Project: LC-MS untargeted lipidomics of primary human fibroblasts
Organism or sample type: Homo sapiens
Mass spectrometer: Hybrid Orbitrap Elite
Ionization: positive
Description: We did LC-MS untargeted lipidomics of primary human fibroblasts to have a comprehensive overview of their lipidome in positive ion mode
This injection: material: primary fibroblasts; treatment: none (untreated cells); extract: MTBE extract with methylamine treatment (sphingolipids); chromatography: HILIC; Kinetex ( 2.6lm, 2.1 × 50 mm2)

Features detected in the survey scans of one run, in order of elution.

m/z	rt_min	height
533.717	4.72	9.3e3
681.483	4.72	5.7e3
251.201	4.72	5.4e3
359.204	4.72	5.4e3
784.490	4.72	5.2e3
513.836	4.72	4.5e3
526.431	4.72	3.7e3
422.290	4.74	1.2e4
722.510	4.74	1.2e4
387.058	4.74	9.3e3
343.296	4.74	8.1e3
223.154	4.74	6.6e3
737.546	4.74	5.8e3
369.125	4.74	5.8e3
241.180	4.74	5.2e3
282.228	4.74	5.0e3
327.253	4.74	4.4e3
400.218	4.74	3.9e3
723.530	4.74	3.7e3
385.061	4.75	8.8e3
478.389	4.75	7.2e3
427.378	4.75	5.7e3
400.097	4.75	4.9e3
306.135	4.76	6.3e3
262.074	4.76	6.1e3
296.295	4.76	6.1e3
407.206	4.76	6.0e3
308.280	4.76	4.6e3
835.240	4.76	4.6e3
299.258	4.76	4.3e3
259.152	4.76	3.6e3
221.139	4.76	3.6e3
330.009	4.78	1.4e4
217.107	4.78	1.1e4
228.269	4.78	7.8e3
833.241	4.78	7.0e3
234.134	4.78	6.9e3
424.363	4.78	6.3e3
300.217	4.78	6.1e3
300.202	4.78	5.2e3
414.358	4.78	5.0e3
450.341	4.78	4.6e3
283.175	4.78	4.4e3
341.924	4.78	3.2e3
388.269	4.78	3.2e3
372.319	4.79	1.5e4
358.207	4.79	1.1e4
777.545	4.79	9.2e3
458.348	4.79	8.0e3
463.192	4.79	7.6e3
794.606	4.79	7.5e3
332.006	4.79	6.0e3
452.394	4.79	5.8e3
528.389	4.79	5.7e3
430.353	4.79	5.1e3
334.332	4.79	3.6e3
564.359	4.79	2.3e3
272.186	4.81	7.4e3
401.262	4.81	7.3e3
389.269	4.81	5.9e3
378.358	4.81	5.7e3
289.085	4.81	5.7e3
209.201	4.81	5.2e3
332.999	4.81	4.6e3
478.353	4.81	4.0e3
372.311	4.82	7.2e3
393.291	4.82	6.1e3
384.296	4.82	6.0e3
548.393	4.82	5.1e3
496.421	4.82	4.8e3
408.368	4.82	4.8e3
283.191	4.82	4.3e3
813.574	4.83	2.0e4
400.350	4.83	8.1e3
906.260	4.83	7.9e3
547.338	4.83	7.1e3
252.189	4.83	6.7e3
312.165	4.83	5.9e3
301.060	4.83	5.5e3
455.348	4.83	5.4e3
565.567	4.83	5.0e3
514.374	4.83	4.1e3
313.882	4.85	7.3e3
338.254	4.85	3.1e3
610.184	4.86	1.1e4
244.202	4.86	5.8e3
438.379	4.86	5.5e3
224.186	4.86	4.7e3
484.385	4.86	4.6e3
217.107	4.87	1.2e4
468.389	4.87	7.0e3
463.317	4.87	5.2e3
279.232	4.87	4.0e3
253.180	4.87	3.3e3
283.098	4.89	1.8e4
389.251	4.89	1.1e4
693.414	4.89	8.3e3
366.264	4.89	6.9e3
209.139	4.89	5.3e3
213.160	4.89	5.1e3
402.233	4.90	1.2e4
681.483	4.90	8.9e3
799.558	4.90	8.4e3
354.249	4.90	7.4e3
322.259	4.90	5.6e3
221.139	4.90	4.2e3
332.280	4.90	4.0e3
309.937	4.92	1.7e4
684.203	4.92	1.6e4
227.128	4.92	4.9e3
664.624	4.92	4.5e3
212.939	4.92	4.5e3
215.128	4.92	4.4e3
223.097	4.92	2.4e3
303.155	4.93	2.2e4
563.069	4.93	9.3e3
268.212	4.93	7.4e3
304.176	4.93	5.8e3
400.306	4.93	4.5e3
427.317	4.93	3.5e3
372.347	4.94	9.4e3
372.066	4.94	8.3e3
262.253	4.94	6.4e3
313.128	4.94	5.5e3
259.152	4.94	5.4e3
221.075	4.94	5.0e3
223.169	4.94	4.8e3
202.144	4.94	4.4e3
309.063	4.94	4.3e3
835.586	4.96	1.4e4
600.468	4.96	6.5e3
326.378	4.96	6.4e3
235.000	4.96	4.8e3
331.169	4.96	4.6e3
267.196	4.96	4.5e3
409.248	4.96	3.8e3
388.079	4.96	3.7e3
423.275	4.97	1.3e4
402.321	4.97	1.1e4
295.227	4.97	6.2e3
298.274	4.97	6.0e3
476.306	4.97	6.0e3
316.212	4.97	5.7e3
284.207	4.97	5.7e3
305.157	4.97	5.4e3
484.363	4.97	5.3e3
223.154	4.97	5.3e3
248.238	4.97	5.2e3
446.260	4.98	1.2e4
324.275	4.98	4.8e3
746.606	5.00	1.7e4
346.137	5.00	1.2e4
285.096	5.00	7.9e3
380.337	5.00	7.3e3
314.269	5.00	5.4e3
821.570	5.01	7.0e3
347.183	5.01	6.4e3
569.351	5.01	5.1e3
441.332	5.01	5.0e3
210.185	5.03	7.0e3
492.405	5.03	6.5e3
225.196	5.03	6.5e3
472.363	5.03	5.8e3
407.206	5.03	5.0e3
498.379	5.03	4.5e3
486.379	5.03	4.4e3
1503.275	5.03	4.3e3
408.368	5.03	3.9e3
715.427	5.04	6.0e3
262.921	5.04	4.3e3
312.920	5.05	9.1e3
400.342	5.05	5.8e3
262.074	5.05	4.2e3
308.280	5.05	3.8e3
610.577	5.07	6.5e3
210.134	5.07	5.8e3
267.196	5.07	5.1e3
393.291	5.07	5.0e3
417.377	5.07	4.8e3
286.202	5.07	3.2e3
720.590	5.08	1.1e4
857.600	5.08	9.2e3
254.187	5.08	6.7e3
450.341	5.08	6.5e3
369.125	5.08	5.4e3
220.206	5.08	5.4e3
213.160	5.08	5.1e3
277.144	5.08	4.9e3
303.178	5.08	2.4e3
577.744	5.09	1.2e4
359.204	5.09	9.5e3
445.288	5.09	8.4e3
428.337	5.09	8.2e3
450.358	5.09	8.0e3
833.240	5.09	7.0e3
306.135	5.09	4.7e3
336.311	5.11	8.5e3
424.363	5.11	7.5e3
490.285	5.11	6.1e3
202.180	5.11	5.7e3
